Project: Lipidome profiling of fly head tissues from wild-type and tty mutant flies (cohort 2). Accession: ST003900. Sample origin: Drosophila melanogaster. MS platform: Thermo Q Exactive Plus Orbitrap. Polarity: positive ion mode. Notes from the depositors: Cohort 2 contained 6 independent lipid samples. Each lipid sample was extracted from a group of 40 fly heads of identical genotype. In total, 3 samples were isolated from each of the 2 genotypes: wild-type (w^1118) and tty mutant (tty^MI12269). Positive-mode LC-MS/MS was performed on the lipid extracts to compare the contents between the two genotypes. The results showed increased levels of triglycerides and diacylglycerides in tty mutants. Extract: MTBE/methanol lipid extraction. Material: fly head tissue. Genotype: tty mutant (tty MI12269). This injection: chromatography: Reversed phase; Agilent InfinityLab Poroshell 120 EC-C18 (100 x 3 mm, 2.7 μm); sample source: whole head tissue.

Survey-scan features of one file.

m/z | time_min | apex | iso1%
604.577 | 14.38 | 2.1e5 | -
652.539 | 14.38 | 1.7e5 | -
791.343 | 14.38 | 1.5e5 | -
571.550 | 14.38 | 1.5e5 | -
776.554 | 14.38 | 2.4e5 | -
657.484 | 14.39 | 1.1e6 | -
619.529 | 14.39 | 6.2e5 | 53
764.638 | 14.39 | 2.2e5 | 59
581.513 | 14.39 | 2.2e5 | -
633.616 | 14.39 | 1.5e5 | -
721.615 | 14.39 | 1.5e5 | -
833.239 | 14.40 | 1.0e6 | 71
706.633 | 14.40 | 9.0e5 | -
377.320 | 14.40 | 8.0e5 | -
655.490 | 14.40 | 8.0e5 | 46
736.440 | 14.40 | 6.5e5 | -
665.590 | 14.40 | 5.9e5 | -
740.392 | 14.40 | 3.5e5 | 41
720.517 | 14.40 | 3.1e5 | -
720.649 | 14.40 | 2.3e5 | 52
833.604 | 14.40 | 1.8e5 | -
614.572 | 14.41 | 1.5e5 | -
712.384 | 14.41 | 1.4e5 | -
616.563 | 14.42 | 6.6e5 | 53
678.565 | 14.42 | 1.3e5 | -
629.510 | 14.43 | 1.1e6 | 38
774.600 | 14.43 | 1.1e6 | 48
576.570 | 14.43 | 4.4e5 | 47
337.104 | 14.43 | 4.0e5 | -
761.613 | 14.43 | 3.7e5 | -
681.686 | 14.43 | 3.0e5 | 51
802.569 | 14.43 | 2.8e5 | -
605.502 | 14.43 | 2.0e5 | -
796.581 | 14.43 | 2.0e5 | -
971.786 | 14.43 | 2.0e5 | -
737.443 | 14.43 | 1.4e5 | -
698.534 | 14.44 | 1.3e6 | 45
769.594 | 14.45 | 2.1e5 | 52
656.618 | 14.45 | 1.8e5 | 56
695.701 | 14.45 | 1.6e5 | -
